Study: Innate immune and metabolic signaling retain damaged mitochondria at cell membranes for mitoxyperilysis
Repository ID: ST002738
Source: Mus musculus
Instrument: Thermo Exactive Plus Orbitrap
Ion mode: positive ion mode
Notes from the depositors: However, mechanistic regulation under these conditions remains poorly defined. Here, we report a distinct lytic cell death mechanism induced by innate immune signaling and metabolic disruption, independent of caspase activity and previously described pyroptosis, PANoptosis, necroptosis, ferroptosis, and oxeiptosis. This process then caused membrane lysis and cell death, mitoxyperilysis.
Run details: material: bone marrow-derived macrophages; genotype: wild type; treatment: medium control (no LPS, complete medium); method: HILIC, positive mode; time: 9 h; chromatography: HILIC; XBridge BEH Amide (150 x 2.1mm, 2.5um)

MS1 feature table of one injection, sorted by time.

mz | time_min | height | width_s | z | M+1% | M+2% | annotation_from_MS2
198.087 | 12.90 | 6.3e6 | 21 | - | - | - | C8H12N3O3+
100.112 | 12.94 | 1.0e7 | 10 | 1 | 7 | - | C6H14N+
300.277 | 13.02 | 2.1e7 | 12 | 2 | 37 | - |
129.102 | 13.06 | 4.8e6 | 14 | 1 | 7 | - | C6H13N2O+
158.154 | 13.22 | 2.7e7 | 12 | 1 | 10 | - |
173.165 | 13.26 | 1.1e7 | 9 | 1 | 9 | - |
112.050 | 13.26 | 4.5e6 | 26 | 1 | 4 | 18 |
118.122 | 13.34 | 5.1e7 | 12 | 1 | 7 | - |
246.169 | 13.38 | 1.9e7 | 14 | 1 | 12 | - |
202.180 | 13.42 | 5.5e7 | 9 | 1 | 12 | - | 4-Hydroxy-1-(2-hydroxyethyl)-2,2,6,6-tetramethylpiperidine, C11H23NO2 [M+H]+
199.180 | 13.42 | 1.4e7 | 9 | 1 | 11 | - |
215.175 | 13.42 | 4.0e6 | 12 | 1 | 10 | - | C11H23N2O2+
183.149 | 13.46 | 6.9e6 | 12 | 1 | 10 | - |
185.165 | 13.50 | 6.6e7 | 12 | 1 | 11 | - | C10H21N2O+
137.046 | 13.61 | 2.6e8 | 31 | 1 | 5 | - |
269.087 | 13.61 | 2.4e7 | 31 | 1 | 11 | 1 |
327.140 | 13.61 | 4.8e6 | 21 | 1 | 12 | - |
678.901 | 13.65 | 4.3e6 | 12 | 2 | 72 | - |
104.107 | 13.77 | 6.8e8 | 14 | 1 | 0 | - |
105.110 | 13.77 | 3.8e7 | 14 | 1 | 0 | - |
243.183 | 13.77 | 1.0e7 | 7 | - | - | - |
143.118 | 13.89 | 7.1e6 | 10 | - | - | - | C7H15N2O+
90.091 | 13.97 | 1.1e7 | 10 | - | - | - |
232.154 | 13.97 | 5.2e6 | 19 | 1 | 11 | - | C11H22NO4+
120.102 | 14.01 | 3.8e6 | 14 | 1 | 6 | - | C5H14NO2+
338.049 | 14.09 | 8.1e6 | 97 | - | - | - |
137.071 | 14.09 | 6.5e6 | 7 | - | - | - | C7H9N2O+
340.046 | 14.09 | 6.2e6 | 99 | - | - | - |
336.052 | 14.09 | 4.2e6 | 99 | - | - | - |
699.243 | 14.13 | 7.2e6 | 12 | 1 | 29 | 7 | C27H43N2O19+
302.195 | 14.13 | 4.4e6 | 10 | - | - | - |
188.070 | 14.21 | 2.1e8 | 12 | 1 | 12 | 1 |
205.097 | 14.21 | 1.1e8 | 12 | 1 | 13 | 1 | C11H13N2O2+
74.096 | 14.21 | 4.8e7 | 37 | 1 | 5 | - |
146.060 | 14.21 | 9.6e6 | 14 | 1 | 9 | - |
159.092 | 14.21 | 5.9e6 | 12 | 1 | 10 | - | C10H11N2+
144.081 | 14.21 | 5.1e6 | 12 | 1 | 10 | - |
132.081 | 14.21 | 4.1e6 | 12 | 1 | 7 | - |
118.065 | 14.25 | 7.6e6 | 14 | 1 | 9 | 5 |
174.058 | 14.25 | 5.0e6 | 28 | 1 | 9 | 5 | C7H12NO2S+
120.081 | 14.29 | 5.5e8 | 14 | 1 | 8 | - | C8H10N+
166.086 | 14.29 | 5.4e8 | 14 | 1 | 10 | - | C9H12NO2+
131.049 | 14.29 | 1.1e7 | 14 | 1 | 8 | - |
149.060 | 14.29 | 9.5e6 | 14 | 1 | 10 | - |
103.054 | 14.29 | 9.1e6 | 14 | 1 | 11 | - |
257.982 | 14.29 | 7.1e6 | 16 | 1 | 8 | 32 |
366.138 | 14.40 | 2.7e7 | 14 | 1 | 15 | 2 | C14H24NO10+
274.091 | 14.40 | 5.1e6 | 16 | 1 | 11 | - | C11H16NO7+
759.926 | 14.40 | 4.1e6 | 11 | 2 | 94 | - |
132.102 | 14.44 | 4.6e8 | 14 | 1 | 7 | - | C6H14NO2+
86.096 | 14.44 | 2.3e8 | 14 | 1 | 0 | - | C5H12N+
87.100 | 14.44 | 1.3e7 | 14 | - | - | - |
204.086 | 14.44 | 8.0e6 | 11 | 1 | 7 | - | C8H14NO5+
138.055 | 14.44 | 5.3e6 | 11 | 1 | 9 | - | C7H8NO2+
223.998 | 14.44 | 5.3e6 | 14 | 1 | 6 | 23 |
221.997 | 14.44 | 4.7e6 | 9 | - | - | - |
263.024 | 14.44 | 3.8e6 | 9 | - | - | - |
265.111 | 14.48 | 8.1e7 | 9 | 1 | 13 | 4 | C12H17N4OS+
218.138 | 14.48 | 4.7e7 | 9 | 1 | 10 | - |
122.071 | 14.48 | 3.6e7 | 9 | 1 | 6 | - | C6H8N3+
144.048 | 14.48 | 1.9e7 | 9 | 1 | 1 | - |
112.050 | 14.52 | 2.5e7 | 21 | 1 | 3 | - |
244.092 | 14.52 | 9.5e6 | 21 | 1 | 9 | - |
699.243 | 14.52 | 4.9e6 | 11 | 1 | 29 | 8 | C27H43N2O19+
112.896 | 14.67 | 1.2e8 | 14 | - | - | - |
114.893 | 14.67 | 5.8e7 | 14 | - | - | - |
201.089 | 14.67 | 1.6e7 | 12 | 1 | 8 | 7 |
262.757 | 14.67 | 1.1e7 | 9 | - | - | - |
336.690 | 14.67 | 1.1e7 | 9 | - | - | - |
260.760 | 14.67 | 9.1e6 | 9 | - | - | - |
338.687 | 14.67 | 7.3e6 | 9 | - | - | - |
186.828 | 14.67 | 7.0e6 | 14 | - | - | - |
334.692 | 14.67 | 6.4e6 | 9 | - | - | - |
116.891 | 14.67 | 6.4e6 | 14 | - | - | - |
264.755 | 14.67 | 5.5e6 | 9 | - | - | - |
188.825 | 14.67 | 5.5e6 | 9 | - | - | - |
132.102 | 14.83 | 2.9e8 | 9 | 1 | 7 | - |
86.096 | 14.83 | 1.9e8 | 9 | 1 | 6 | - | C5H12N+
218.138 | 14.83 | 3.5e7 | 9 | 1 | 10 | - |
204.086 | 14.83 | 9.2e6 | 9 | - | - | - | C8H14NO5+
138.055 | 14.83 | 8.4e6 | 9 | - | - | - | C7H8NO2+
186.076 | 14.83 | 4.8e6 | 9 | - | - | - | C8H12NO4+
69.070 | 14.83 | 4.3e6 | 9 | - | - | - |
152.057 | 14.87 | 5.3e6 | 9 | - | - | - | C5H6N5O+
131.118 | 14.91 | 1.8e7 | 9 | 1 | 6 | - |
198.862 | 14.98 | 2.8e7 | 23 | - | - | - |
314.778 | 14.98 | 2.5e7 | 20 | - | - | - |
430.696 | 14.98 | 2.1e7 | 20 | - | - | - |
432.693 | 14.98 | 1.9e7 | 20 | - | - | - |
312.781 | 14.98 | 1.6e7 | 20 | - | - | - |
316.775 | 14.98 | 1.6e7 | 20 | - | - | - |
490.652 | 14.98 | 1.3e7 | 20 | - | - | - |
372.737 | 14.98 | 1.2e7 | 20 | - | - | - |
434.690 | 14.98 | 1.0e7 | 20 | - | - | - |
374.734 | 14.98 | 9.4e6 | 20 | - | - | - |
428.699 | 14.98 | 9.1e6 | 20 | - | - | - |
606.568 | 14.98 | 8.2e6 | 20 | - | - | - |
492.649 | 14.98 | 7.9e6 | 20 | - | - | - |
608.566 | 14.98 | 6.6e6 | 20 | - | - | - |
370.740 | 14.98 | 5.8e6 | 23 | - | - | - |
604.571 | 14.98 | 5.7e6 | 20 | - | - | - |
318.773 | 14.98 | 5.4e6 | 23 | - | - | - |
548.611 | 14.98 | 5.2e6 | 20 | - | - | - |
664.526 | 14.98 | 5.0e6 | 20 | - | - | - |
666.523 | 14.98 | 4.7e6 | 20 | - | - | - |
486.657 | 14.98 | 4.4e6 | 20 | - | - | - |
780.442 | 14.98 | 3.9e6 | 20 | 1 | 10 | - |
488.654 | 15.14 | 1.1e7 | 20 | - | - | - |
782.439 | 15.14 | 4.3e6 | 20 | 1 | 7 | - |
80.948 | 15.17 | 2.2e8 | 25 | - | - | - |
82.945 | 15.17 | 7.8e7 | 25 | - | - | - |
196.865 | 15.17 | 2.9e7 | 23 | - | - | - |
256.820 | 15.17 | 2.7e7 | 23 | - | - | - |
254.823 | 15.17 | 2.1e7 | 23 | - | - | - |
258.817 | 15.17 | 1.3e7 | 23 | - | - | - |
200.859 | 15.17 | 8.9e6 | 23 | - | - | - |
138.906 | 15.17 | 8.5e6 | 23 | - | - | - |
376.731 | 15.17 | 4.0e6 | 20 | - | - | - |
396.782 | 15.21 | 1.8e7 | 9 | 1 | 2 | 66 |
454.740 | 15.21 | 1.3e7 | 9 | - | - | - |
394.784 | 15.21 | 1.1e7 | 9 | 1 | 2 | - |
456.737 | 15.21 | 9.8e6 | 9 | - | - | - |
512.699 | 15.21 | 8.3e6 | 11 | - | - | - |
514.696 | 15.21 | 7.6e6 | 11 | - | - | - |
452.743 | 15.21 | 6.4e6 | 9 | - | - | - |
140.903 | 15.21 | 6.1e6 | 23 | - | - | - |
572.654 | 15.21 | 5.8e6 | 11 | - | - | - |
570.657 | 15.21 | 5.0e6 | 11 | - | - | - |
630.612 | 15.21 | 4.9e6 | 11 | - | - | - |
516.693 | 15.21 | 4.1e6 | 9 | - | - | - |
458.734 | 15.21 | 4.1e6 | 9 | - | - | - |
220.909 | 15.25 | 7.1e7 | 11 | 1 | 2 | 64 |
338.823 | 15.25 | 1.7e7 | 9 | 1 | 2 | 46 |
278.868 | 15.25 | 1.7e7 | 11 | 1 | 2 | 100 |
420.826 | 15.25 | 1.6e7 | 9 | - | - | - |
336.826 | 15.25 | 1.3e7 | 9 | - | - | - |
174.014 | 15.25 | 1.1e7 | 11 | 1 | 5 | - |
224.903 | 15.25 | 7.3e6 | 11 | - | - | - |
536.744 | 15.25 | 6.8e6 | 7 | - | - | - |
538.741 | 15.25 | 5.4e6 | 7 | - | - | - |
282.862 | 15.25 | 5.0e6 | 9 | - | - | - |
594.702 | 15.25 | 4.7e6 | 7 | - | - | - |
596.699 | 15.25 | 4.6e6 | 7 | - | - | - |
654.657 | 15.25 | 4.1e6 | 7 | - | - | - |
244.954 | 15.28 | 2.0e8 | 9 | 1 | 5 | 33 |
140.068 | 15.28 | 7.0e7 | 9 | 1 | 5 | - |
302.912 | 15.28 | 1.9e7 | 9 | - | - | - |
384.915 | 15.28 | 1.8e7 | 9 | - | - | - |
442.874 | 15.28 | 1.6e7 | 7 | - | - | - |
360.870 | 15.28 | 1.5e7 | 9 | - | - | - |
362.867 | 15.28 | 1.4e7 | 7 | - | - | - |
304.909 | 15.28 | 1.2e7 | 7 | - | - | - |
386.912 | 15.28 | 1.2e7 | 9 | - | - | - |
162.951 | 15.28 | 1.1e7 | 11 | - | - | - |
466.918 | 15.28 | 1.1e7 | 7 | - | - | - |
502.830 | 15.28 | 1.0e7 | 7 | - | - | - |
500.832 | 15.28 | 9.1e6 | 7 | - | - | - |
230.938 | 15.28 | 7.5e6 | 9 | - | - | - |
468.915 | 15.28 | 7.4e6 | 7 | - | - | - |
446.868 | 15.28 | 4.9e6 | 7 | - | - | - |
364.864 | 15.28 | 4.5e6 | 9 | - | - | - |
408.959 | 15.32 | 3.9e7 | 11 | 1 | 7 | 32 |
490.963 | 15.32 | 3.8e7 | 9 | 1 | 10 | 28 |
326.956 | 15.32 | 1.5e7 | 9 | 1 | 8 | 33 |
548.922 | 15.32 | 7.6e6 | 9 | - | - | - |
630.923 | 15.32 | 7.0e6 | 9 | - | - | - |
712.926 | 15.32 | 6.5e6 | 7 | - | - | - |
794.928 | 15.32 | 6.0e6 | 7 | - | - | - |
194.022 | 15.32 | 4.8e6 | 16 | 1 | 6 | - |
550.919 | 15.32 | 4.5e6 | 9 | - | - | - |
632.920 | 15.32 | 4.1e6 | 7 | - | - | - |
572.965 | 15.36 | 2.4e7 | 11 | 1 | 13 | 30 |
654.968 | 15.36 | 1.9e7 | 11 | - | - | - |
736.970 | 15.36 | 1.5e7 | 11 | - | - | - |
818.973 | 15.36 | 1.3e7 | 13 | - | - | - |
254.982 | 15.36 | 9.8e6 | 22 | 1 | 7 | - |
656.964 | 15.36 | 5.5e6 | 11 | - | - | - |
738.967 | 15.36 | 3.9e6 | 11 | - | - | - |
186.995 | 15.40 | 1.8e8 | 56 | 1 | 4 | 1 |
203.052 | 15.40 | 7.8e6 | 13 | 1 | 8 | - |
500.991 | 15.40 | 3.9e6 | 20 | - | - | - |
268.998 | 15.43 | 5.4e8 | 56 | 1 | 7 | 1 |
515.007 | 15.43 | 1.8e8 | 51 | 1 | 13 | 3 |
433.004 | 15.43 | 1.8e8 | 56 | 1 | 12 | 2 |
351.001 | 15.43 | 1.1e8 | 56 | 1 | 9 | - |
597.010 | 15.43 | 1.0e8 | 20 | 1 | 16 | 3 |
226.105 | 15.47 | 1.4e7 | 11 | 1 | 9 | - |
802.015 | 15.47 | 7.2e6 | 16 | 1 | 16 | - |
308.107 | 15.47 | 6.4e6 | 11 | 1 | 14 | - |
884.018 | 15.47 | 6.1e6 | 13 | 1 | 30 | - |
720.013 | 15.47 | 5.0e6 | 16 | 1 | 20 | - |
736.069 | 15.54 | 7.1e6 | 11 | 1 | 20 | 5 |
818.072 | 15.54 | 4.9e6 | 11 | 1 | 22 | - |
162.050 | 15.58 | 7.0e7 | 13 | 1 | 6 | - |
326.055 | 15.58 | 5.1e7 | 13 | 1 | 9 | 1 |
572.064 | 15.58 | 1.8e7 | 11 | 1 | 16 | 4 |
490.062 | 15.58 | 1.6e7 | 13 | 1 | 14 | 2 |
408.058 | 15.58 | 1.1e7 | 13 | 1 | 13 | - |
654.067 | 15.58 | 9.3e6 | 11 | 1 | 20 | 4 |
244.053 | 15.58 | 7.5e6 | 13 | 1 | 9 | - |
390.050 | 15.58 | 6.1e6 | 16 | 1 | 8 | 9 |
383.113 | 15.58 | 4.1e6 | 9 | - | - | - |
226.045 | 15.62 | 1.4e7 | 16 | 1 | 11 | - |
391.049 | 15.62 | 7.4e6 | 11 | 1 | 8 | - |
637.057 | 15.62 | 5.7e6 | 11 | - | - | - |
555.054 | 15.62 | 4.1e6 | 11 | - | - | - |
169.986 | 15.66 | 1.8e8 | 9 | 1 | 2 | 4 |
333.991 | 15.66 | 9.0e7 | 9 | 1 | 6 | 4 |
580.000 | 15.66 | 5.8e7 | 9 | 1 | 12 | 4 |
148.004 | 15.66 | 5.0e7 | 9 | - | - | - |
497.998 | 15.66 | 4.5e7 | 9 | 1 | 10 | 4 |
251.988 | 15.66 | 4.3e7 | 9 | 1 | 4 | 4 |
415.994 | 15.66 | 4.2e7 | 9 | 1 | 8 | 4 |
662.003 | 15.66 | 2.6e7 | 9 | 1 | 14 | 3 |
744.005 | 15.66 | 2.0e7 | 11 | 1 | 18 | 3 |
644.993 | 15.66 | 1.9e7 | 9 | 1 | 15 | - |
398.985 | 15.66 | 1.6e7 | 9 | - | - | - |
562.990 | 15.66 | 1.4e7 | 9 | 1 | 8 | - |
826.008 | 15.66 | 1.3e7 | 11 | 1 | 19 | 7 |
480.988 | 15.66 | 1.3e7 | 9 | 1 | 8 | - |
316.982 | 15.66 | 1.3e7 | 9 | - | - | - |
726.996 | 15.66 | 8.1e6 | 9 | 1 | 16 | - |
808.998 | 15.66 | 6.3e6 | 9 | 1 | 21 | - |
709.986 | 15.66 | 5.1e6 | 9 | - | - | - |
545.982 | 15.66 | 4.0e6 | 9 | - | - | - |
205.068 | 15.73 | 4.0e7 | 9 | 1 | 7 | - |
226.105 | 15.77 | 3.4e7 | 9 | 1 | 9 | - |
308.107 | 15.77 | 1.0e7 | 9 | 1 | 10 | - |
167.031 | 15.77 | 7.7e6 | 9 | 1 | 7 | - |
204.123 | 15.77 | 7.1e6 | 11 | - | - | - |
160.034 | 15.80 | 2.0e7 | 9 | 1 | 4 | - |
324.040 | 15.80 | 1.5e7 | 9 | 1 | 10 | - |
570.049 | 15.80 | 5.7e6 | 9 | 1 | 13 | - |
488.046 | 15.80 | 4.3e6 | 9 | 1 | 15 | - |
203.052 | 15.84 | 8.0e7 | 20 | 1 | 6 | 1 |
761.013 | 15.84 | 5.4e7 | 31 | 1 | 20 | - |
679.011 | 15.88 | 7.6e7 | 31 | 1 | 17 | 4 |
843.016 | 15.88 | 4.7e7 | 29 | 1 | 21 | 6 |
884.018 | 15.88 | 7.0e6 | 29 | 1 | 20 | - |
720.013 | 15.88 | 5.2e6 | 29 | - | - | - |
802.517 | 15.88 | 3.8e6 | 29 | 1 | 19 | - |
802.015 | 15.92 | 8.7e6 | 29 | 1 | 18 | 1 |
225.034 | 16.03 | 1.6e7 | 14 | 1 | 8 | - |
389.040 | 16.03 | 9.3e6 | 9 | 1 | 11 | - |
635.048 | 16.03 | 7.8e6 | 11 | 1 | 16 | 5 |
165.013 | 16.03 | 5.0e6 | 11 | 1 | 7 | - |
693.082 | 16.18 | 5.8e7 | 18 | - | - | - |
775.085 | 16.18 | 2.7e7 | 9 | 1 | 21 | - |
857.088 | 16.18 | 1.5e7 | 9 | 1 | 22 | - |
816.087 | 16.18 | 3.9e6 | 7 | 2 | 60 | - |
447.075 | 16.22 | 1.1e8 | 13 | 1 | 12 | 4 |
529.079 | 16.22 | 6.7e7 | 13 | 1 | 13 | 4 |
611.080 | 16.22 | 6.4e7 | 15 | 1 | 17 | 3 |
871.159 | 16.22 | 2.5e7 | 13 | 1 | 27 | 7 |
700.118 | 16.22 | 5.8e6 | 13 | 1 | 16 | - |
782.121 | 16.22 | 4.5e6 | 13 | 2 | 51 | - |
741.120 | 16.22 | 4.1e6 | 13 | 2 | 57 | - |
823.123 | 16.22 | 3.8e6 | 13 | 2 | 69 | - |
261.087 | 16.25 | 2.0e9 | 9 | 1 | 8 | 5 | C8H18N2O4S [M+Na]+
283.069 | 16.25 | 5.5e8 | 11 | 1 | 8 | 4 |
365.072 | 16.25 | 1.5e8 | 13 | 1 | 11 | 4 |
499.186 | 16.25 | 1.3e8 | 9 | 1 | 17 | 8 |
543.150 | 16.25 | 1.1e8 | 9 | 1 | 12 | 6 |
239.106 | 16.25 | 1.0e8 | 9 | 1 | 8 | 4 | 4-(2-Hydroxyethyl)-1-piperazineethanesulfonic acid, C8H18N2O4S [M+H]+
625.151 | 16.25 | 7.2e7 | 9 | 1 | 19 | 7 |
521.168 | 16.25 | 7.0e7 | 9 | 1 | 17 | 8 |
707.154 | 16.25 | 5.6e7 | 11 | 1 | 23 | 6 |
803.228 | 16.25 | 4.2e7 | 9 | 1 | 30 | 14 |
789.157 | 16.25 | 3.7e7 | 13 | 1 | 25 | 7 |
885.231 | 16.25 | 2.3e7 | 9 | 1 | 32 | 13 |
781.246 | 16.25 | 2.3e7 | 9 | 1 | 26 | - |
759.264 | 16.25 | 1.6e7 | 7 | - | - | - |
262.085 | 16.25 | 1.1e7 | 9 | - | - | - |
262.087 | 16.25 | 9.9e6 | 11 | - | - | - |
666.153 | 16.25 | 9.4e6 | 9 | 2 | 61 | - |
423.213 | 16.25 | 8.8e6 | 9 | 1 | 15 | - |
737.283 | 16.25 | 8.1e6 | 9 | - | - | - |
302.114 | 16.25 | 7.7e6 | 9 | 1 | 13 | - |
748.154 | 16.25 | 7.6e6 | 11 | 2 | 54 | - |
714.190 | 16.25 | 7.3e6 | 9 | 2 | 53 | - |
755.190 | 16.25 | 6.7e6 | 9 | 2 | 53 | - |
543.652 | 16.25 | 5.9e6 | 9 | - | - | - |
837.193 | 16.25 | 4.9e6 | 9 | 2 | 67 | - |
673.189 | 16.25 | 4.6e6 | 7 | 2 | 42 | - |
659.118 | 16.25 | 4.5e6 | 13 | 2 | 68 | - |
830.158 | 16.25 | 4.4e6 | 11 | 1 | 38 | - |
707.656 | 16.25 | 4.4e6 | 9 | 1 | 26 | - |
878.195 | 16.25 | 4.3e6 | 9 | 2 | 68 | - |
618.116 | 16.25 | 4.1e6 | 11 | 2 | 41 | - |
584.151 | 16.25 | 4.0e6 | 9 | 2 | 46 | - |
625.653 | 16.25 | 3.9e6 | 9 | - | - | - |
577.115 | 16.25 | 3.8e6 | 11 | 2 | 38 | - |
796.192 | 16.29 | 7.6e6 | 9 | 2 | 50 | - |
857.088 | 16.33 | 1.5e7 | 9 | - | - | - |
694.086 | 16.33 | 1.2e7 | 18 | - | - | - |
816.087 | 16.33 | 4.3e6 | 7 | - | - | - |
802.517 | 16.47 | 4.8e6 | 41 | - | - | - |
185.115 | 16.51 | 3.3e8 | 206 | 1 | 9 | - |
515.007 | 16.51 | 2.0e8 | 90 | 1 | 14 | - |
434.007 | 16.51 | 2.2e7 | 175 | 1 | 20 | - |
598.013 | 16.51 | 1.8e7 | 81 | 1 | 23 | - |
844.019 | 16.51 | 1.2e7 | 79 | 1 | 25 | 4 |
802.015 | 16.51 | 1.1e7 | 41 | - | - | - |
720.013 | 16.55 | 6.9e6 | 41 | 1 | 18 | - |
843.517 | 16.55 | 4.7e6 | 39 | 1 | 14 | - |
597.010 | 16.63 | 1.1e8 | 81 | - | - | - |
679.011 | 16.63 | 8.6e7 | 81 | 1 | 18 | 4 |
761.013 | 16.63 | 6.5e7 | 79 | 1 | 19 | - |
843.016 | 16.63 | 6.0e7 | 43 | - | - | - |
884.018 | 16.63 | 9.1e6 | 39 | - | - | - |
884.520 | 16.63 | 4.8e6 | 36 | - | - | - |
517.012 | 16.67 | 5.8e6 | 81 | - | - | - |
244.953 | 16.70 | 8.6e6 | 43 | - | - | - |
360.956 | 16.70 | 5.9e6 | 9 | - | - | - |
278.953 | 16.70 | 5.2e6 | 9 | - | - | - |
524.963 | 16.70 | 5.0e6 | 9 | 1 | 12 | 10 |
155.974 | 16.70 | 4.1e6 | 9 | - | - | - |
317.996 | 16.78 | 1.1e7 | 11 | 1 | 6 | 4 |
153.991 | 16.78 | 8.4e6 | 11 | - | - | - |
564.005 | 16.78 | 6.4e6 | 11 | 1 | 15 | 5 |
482.002 | 16.78 | 5.5e6 | 11 | 1 | 11 | - |
235.993 | 16.78 | 4.2e6 | 11 | - | - | - |
399.999 | 16.78 | 3.9e6 | 11 | 1 | 6 | - |
298.024 | 16.97 | 4.4e7 | 11 | 1 | 7 | 1 |
134.019 | 16.97 | 2.9e7 | 16 | 1 | 3 | - |
544.034 | 16.97 | 1.8e7 | 11 | 1 | 13 | 3 |
462.030 | 16.97 | 1.5e7 | 11 | 1 | 12 | - |
626.035 | 16.97 | 9.4e6 | 11 | 1 | 17 | 4 |
708.038 | 16.97 | 7.3e6 | 11 | 1 | 20 | 5 |
380.027 | 16.97 | 6.9e6 | 11 | 1 | 8 | - |
790.040 | 16.97 | 6.1e6 | 11 | 1 | 22 | - |
872.043 | 16.97 | 4.3e6 | 11 | 1 | 21 | 5 |
369.072 | 17.01 | 5.1e6 | 9 | - | - | - |
176.040 | 17.08 | 2.0e8 | 11 | 1 | 4 | - |
154.059 | 17.08 | 1.8e8 | 11 | 1 | 0 | - |
136.048 | 17.08 | 1.8e8 | 11 | 1 | 4 | - |
340.046 | 17.08 | 9.3e7 | 11 | 1 | 9 | 1 |
586.055 | 17.08 | 5.5e7 | 11 | 1 | 14 | 4 |
504.052 | 17.08 | 5.0e7 | 11 | 1 | 13 | 2 |
258.043 | 17.08 | 4.3e7 | 11 | 1 | 6 | - |
422.049 | 17.08 | 3.9e7 | 11 | 1 | 10 | 2 |
132.077 | 17.08 | 3.7e7 | 11 | 1 | 5 | - |
668.057 | 17.08 | 2.9e7 | 11 | 1 | 19 | 4 |
750.058 | 17.08 | 2.3e7 | 11 | 1 | 19 | 5 |
411.094 | 17.08 | 2.1e7 | 9 | 1 | 12 | - |
329.091 | 17.08 | 1.9e7 | 9 | 1 | 10 | - |
832.062 | 17.08 | 1.6e7 | 11 | 1 | 23 | 6 |
657.102 | 17.08 | 1.4e7 | 9 | 1 | 17 | 3 |
575.100 | 17.08 | 1.4e7 | 9 | 1 | 15 | - |
307.109 | 17.08 | 1.1e7 | 9 | 1 | 6 | - |
493.097 | 17.08 | 9.1e6 | 9 | 1 | 11 | - |
155.062 | 17.08 | 8.4e6 | 9 | 1 | 9 | - |
739.105 | 17.08 | 6.9e6 | 9 | 1 | 17 | - |
482.143 | 17.08 | 5.6e6 | 9 | - | - | - |
285.127 | 17.08 | 5.6e6 | 9 | - | - | - |
646.148 | 17.08 | 5.1e6 | 9 | 1 | 19 | - |
158.030 | 17.08 | 4.9e6 | 7 | - | - | - |
821.108 | 17.08 | 4.6e6 | 9 | 1 | 18 | - |
564.145 | 17.08 | 4.2e6 | 9 | - | - | - |
162.112 | 17.15 | 6.3e6 | 11 | 1 | 6 | - |
184.094 | 17.19 | 4.0e7 | 11 | 1 | 8 | - |
163.133 | 17.19 | 6.8e6 | 63 | - | - | - |
266.097 | 17.19 | 5.2e6 | 9 | - | - | - |
802.517 | 17.19 | 4.2e6 | 34 | - | - | - |
574.043 | 17.30 | 1.0e7 | 18 | 1 | 15 | 4 |
492.041 | 17.30 | 8.3e6 | 20 | 1 | 14 | 3 |
410.038 | 17.30 | 6.2e6 | 20 | 1 | 12 | - |
656.046 | 17.30 | 5.2e6 | 20 | 1 | 18 | 6 |
164.029 | 17.34 | 2.7e7 | 18 | 1 | 4 | 1 |
328.035 | 17.34 | 2.7e7 | 20 | 1 | 9 | 1 |
738.049 | 17.34 | 4.0e6 | 20 | 1 | 20 | 6 |
392.033 | 17.38 | 4.5e6 | 13 | 1 | 8 | - |
496.018 | 17.38 | 3.9e6 | 13 | 1 | 12 | - |
406.131 | 17.41 | 6.9e7 | 11 | 1 | 15 | 2 | Gal.beta.1-4GlcNAc, C14H25NO11 [M+Na]+
544.034 | 17.41 | 1.1e7 | 11 | 1 | 15 | 3 |
298.024 | 17.45 | 2.1e7 | 11 | 1 | 8 | - |
134.019 | 17.45 | 1.5e7 | 11 | 1 | 5 | - |
462.030 | 17.45 | 1.0e7 | 11 | 1 | 10 | - |
626.035 | 17.45 | 5.8e6 | 11 | 1 | 16 | 4 |
380.027 | 17.45 | 5.5e6 | 11 | 1 | 11 | - |
708.038 | 17.45 | 4.0e6 | 11 | 1 | 21 | - |
284.009 | 17.53 | 3.4e7 | 14 | 1 | 6 | - |
120.003 | 17.53 | 1.5e7 | 14 | 1 | 2 | - |
530.018 | 17.53 | 1.4e7 | 14 | 1 | 12 | - |
448.015 | 17.53 | 1.1e7 | 14 | 1 | 10 | - |
612.019 | 17.53 | 8.8e6 | 14 | 1 | 13 | 4 |
694.022 | 17.53 | 6.6e6 | 14 | 1 | 21 | - |
776.025 | 17.53 | 5.1e6 | 14 | 1 | 21 | 7 |
366.011 | 17.53 | 4.5e6 | 14 | 1 | 10 | - |
374.036 | 17.68 | 2.6e7 | 9 | 1 | 10 | 5 |
352.054 | 17.68 | 2.3e7 | 9 | 1 | 9 | 5 |
456.039 | 17.68 | 1.5e7 | 9 | 1 | 12 | - |
330.072 | 17.68 | 1.3e7 | 9 | 1 | 11 | - |
538.043 | 17.68 | 1.1e7 | 9 | 1 | 12 | - |
620.044 | 17.68 | 1.0e7 | 9 | 1 | 16 | - |
642.026 | 17.68 | 7.9e6 | 9 | 1 | 18 | - |
702.046 | 17.68 | 4.1e6 | 9 | 1 | 20 | - |
214.006 | 17.71 | 5.7e7 | 11 | 1 | 5 | - |
296.008 | 17.71 | 4.9e7 | 11 | 1 | 8 | - |
192.024 | 17.71 | 4.8e7 | 9 | 1 | 5 | - |
